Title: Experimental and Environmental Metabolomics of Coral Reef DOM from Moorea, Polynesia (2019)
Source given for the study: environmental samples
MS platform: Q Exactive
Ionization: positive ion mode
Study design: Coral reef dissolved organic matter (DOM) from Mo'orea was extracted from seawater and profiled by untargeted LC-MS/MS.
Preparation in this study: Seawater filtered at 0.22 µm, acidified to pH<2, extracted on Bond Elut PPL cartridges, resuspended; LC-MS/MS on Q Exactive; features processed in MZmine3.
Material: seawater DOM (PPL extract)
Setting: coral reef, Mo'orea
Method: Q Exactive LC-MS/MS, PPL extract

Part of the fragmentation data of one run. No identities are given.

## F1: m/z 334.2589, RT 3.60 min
[95.0492, 52],
[95.0856, 55],
[99.0442, 60],
[109.0650, 66],
[123.0804, 62],
[125.0599, 49],
[139.1120, 60],
[153.0909, 46],
[235.1695, 88],
[253.1801, 53],
[281.1390, 100],
[299.1476, 46],
[316.1250, 46],
[316.1581, 45]

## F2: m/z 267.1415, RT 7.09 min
[97.0648, 28],
[99.0441, 29],
[107.0856, 25],
[109.0649, 26],
[121.1012, 27],
[133.1012, 39],
[145.1012, 37],
[159.1169, 34],
[173.1326, 32],
[189.1274, 26],
[231.1385, 30],
[249.1288, 39],
[249.1483, 28],
[267.1396, 100]

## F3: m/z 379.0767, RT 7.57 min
[93.0699, 72],
[95.0856, 76],
[99.0442, 81],
[105.0700, 85],
[107.0856, 91],
[109.0649, 99],
[109.1013, 80],
[111.0442, 71],
[121.1012, 100],
[123.0805, 83],
[135.0806, 63],
[157.1014, 67],
[163.1119, 82],
[182.9667, 65]

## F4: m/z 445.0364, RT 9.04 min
[93.0700, 77],
[95.0493, 68],
[95.0856, 65],
[97.0648, 62],
[107.0856, 83],
[109.0649, 64],
[119.0857, 76],
[121.1011, 76],
[133.1012, 69],
[139.1117, 67],
[145.1011, 62],
[147.1170, 70],
[217.1589, 100],
[240.9717, 59]

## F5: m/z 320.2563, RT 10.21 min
[128.1434, 3],
[130.1591, 24],
[175.0754, 5],
[191.1067, 55],
[320.2575, 100]

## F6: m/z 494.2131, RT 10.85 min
[81.0702, 25],
[85.0652, 33],
[93.0699, 31],
[95.0855, 36],
[107.0856, 31],
[111.0806, 29],
[119.0858, 29],
[121.1014, 32],
[123.0807, 24],
[133.1013, 29],
[147.1169, 31],
[167.1068, 25],
[215.1795, 31],
[494.2133, 100]
